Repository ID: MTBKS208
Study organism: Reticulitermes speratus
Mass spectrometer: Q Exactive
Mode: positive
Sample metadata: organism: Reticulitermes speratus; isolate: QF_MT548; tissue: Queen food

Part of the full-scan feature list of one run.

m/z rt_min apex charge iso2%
315.9961 22.52 5.2e4 - -
305.8990 22.52 4.9e4 - -
482.7730 22.52 4.6e4 - -
387.9517 22.52 4.5e4 - -
327.9186 22.52 4.2e4 - -
314.8501 22.52 3.9e4 - -
400.8115 22.52 3.5e4 - -
450.8261 22.52 3.3e4 - -
403.9255 22.52 3.2e4 - -
369.8080 22.52 3.2e4 - -
349.9471 22.52 3.1e4 - -
437.7952 22.52 3.0e4 - -
332.9106 22.52 3.0e4 - -
250.9725 22.52 2.9e4 - -
380.0214 22.52 2.7e4 - -
385.7824 22.52 2.4e4 - -
298.8782 22.52 2.4e4 - -
234.9469 22.52 2.3e4 - -
615.4552 22.56 6.6e4 2 -
287.2382 22.56 4.8e4 - -
304.2768 22.56 4.4e4 - -
304.2871 22.56 2.3e4 - -
490.3176 22.59 2.5e4 - -
761.4854 22.64 6.3e4 1 -
782.4139 22.64 3.1e4 - -
305.2325 22.67 3.2e4 - -
346.0320 22.67 2.5e4 - -
908.2594 22.67 2.3e4 - -
304.2170 22.69 1.4e5 - -
533.3410 22.69 2.8e4 - -
283.9359 22.69 2.7e4 - -
593.4424 22.73 8.1e4 2 -
446.2914 22.73 2.6e4 - -
304.2925 22.75 3.4e4 - -
304.3012 22.80 6.9e4 - -
304.2000 22.80 4.2e4 - -
355.8767 22.86 7.7e4 - -
571.4290 22.86 7.4e4 2 -
347.9461 22.86 6.4e4 - -
532.2357 22.86 3.6e4 - -
369.9283 22.86 2.7e4 - -
395.4354 22.89 5.5e4 - -
422.3265 22.89 4.7e4 - -
550.2591 22.89 3.6e4 - -
618.4134 22.89 3.5e4 - -
803.5432 22.89 2.8e4 - -
298.3109 22.89 2.8e4 - -
551.2643 22.89 2.6e4 - -
497.2281 22.89 2.6e4 - -
468.8005 22.89 2.5e4 - -
454.2929 22.91 6.6e4 - -
819.5181 22.91 5.4e4 - -
251.1277 22.91 4.3e4 - -
310.3103 22.91 2.7e4 - -
423.7768 22.97 2.3e4 - -
304.3118 23.02 4.3e4 - -
745.4910 23.05 3.2e4 - -
549.4163 23.07 7.2e4 2 -
347.9460 23.10 1.0e5 - -
287.8885 23.10 7.2e4 - -
331.9738 23.10 7.0e4 - -
398.8115 23.10 6.1e4 - -
371.8504 23.10 4.9e4 - -
396.4563 23.10 4.6e4 - -
360.9544 23.10 2.9e4 - -
380.0185 23.10 2.6e4 - -
369.8078 23.10 2.3e4 - -
610.4683 23.13 5.2e4 1 -
459.2851 23.13 4.1e4 - -
630.4139 23.16 3.2e4 - -
631.3964 23.16 2.8e4 - -
527.4032 23.19 7.0e4 2 -
538.1445 23.19 6.5e4 1 38
353.3526 23.22 1.1e5 1 -
319.2992 23.25 1.0e5 1 -
505.3901 23.34 8.3e4 2 -
304.1905 23.34 6.1e4 - -
388.3421 23.37 9.6e4 1 -
304.3020 23.37 6.1e4 - -
378.9779 23.40 1.0e5 - -
393.0656 23.40 5.3e4 - -
347.9460 23.40 4.7e4 - -
350.9821 23.40 4.4e4 - -
327.9187 23.40 3.5e4 - -
349.9470 23.40 2.6e4 - -
304.2937 23.42 4.9e4 - -
441.8880 23.45 2.8e4 - -
593.4414 23.54 1.2e5 1 -
448.4151 23.54 9.0e4 - -
575.4312 23.54 8.4e4 1 -
699.3852 23.54 6.2e4 1 -
677.3941 23.54 4.0e4 - -
715.3557 23.54 3.9e4 - -
683.4113 23.54 3.3e4 - -
491.4460 23.54 3.2e4 - -
695.3673 23.54 2.5e4 - -
321.1668 23.54 2.4e4 - -
430.4043 23.57 1.0e5 1 -
431.3885 23.57 7.0e4 1 -
592.4575 23.57 6.4e4 - -
